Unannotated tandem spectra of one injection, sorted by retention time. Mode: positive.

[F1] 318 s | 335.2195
67.0547 (8), 81.0699 (12), 95.0853 (12), 105.0701 (6), 109.1008 (6), 175.0531 (7), 299.9685 (6), 317.2069 (7), 323.9992 (6), 335.2153 (100)

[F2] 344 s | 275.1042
67.0543 (7), 71.0858 (7), 81.0699 (6), 91.0540 (7), 93.0703 (7), 95.0856 (8), 119.0847 (6), 133.1009 (11), 135.1148 (6), 159.1163 (11), 203.9312 (7), 243.9704 (6), 263.7979 (5), 267.2829 (6), 275.1042 (100)

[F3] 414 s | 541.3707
64.9776 (18), 200.9527 (25), 332.2830 (7), 541.3727 (100)

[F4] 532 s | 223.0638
52.9862 (19), 55.2813 (19), 67.3554 (22), 129.4160 (22), 202.6335 (27), 223.0636 (100)

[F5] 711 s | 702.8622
90.9766 (44), 158.9641 (49), 226.9514 (100), 362.9265 (11)

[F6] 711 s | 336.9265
64.9778 (100), 200.9523 (14)

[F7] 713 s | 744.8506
64.9778 (47), 90.8673 (5), 90.9767 (6), 158.9640 (7), 171.1647 (4), 200.9520 (100), 226.9519 (8), 265.0228 (5), 336.9276 (36)

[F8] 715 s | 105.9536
60.9868 (5), 64.9276 (61), 78.9972 (13), 97.0076 (100), 99.0032 (10)

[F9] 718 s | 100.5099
57.9352 (17), 58.9431 (5), 59.0608 (7), 59.9307 (100), 72.9374 (31), 75.9456 (8), 89.0020 (38), 90.9477 (22), 93.9559 (9), 98.0072 (20)

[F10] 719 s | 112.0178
70.9420 (100), 88.0042 (5), 88.9524 (61), 89.0019 (94), 98.0072 (47), 106.9628 (15)

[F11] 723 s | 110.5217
77.9989 (16), 87.0041 (100), 88.0041 (17), 90.9476 (4), 96.0092 (6), 97.0095 (7)

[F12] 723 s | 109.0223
67.9352 (98), 72.9374 (6), 77.0013 (12), 85.9454 (5), 86.0064 (100), 90.9476 (5), 95.0116 (11)

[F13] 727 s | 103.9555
62.9294 (33), 78.9972 (14), 97.0076 (100), 99.0032 (8)

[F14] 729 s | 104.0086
62.9294 (34), 78.9972 (14), 97.0076 (100), 99.0032 (7)

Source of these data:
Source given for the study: environmental samples
Instrument: Q Exactive
Method: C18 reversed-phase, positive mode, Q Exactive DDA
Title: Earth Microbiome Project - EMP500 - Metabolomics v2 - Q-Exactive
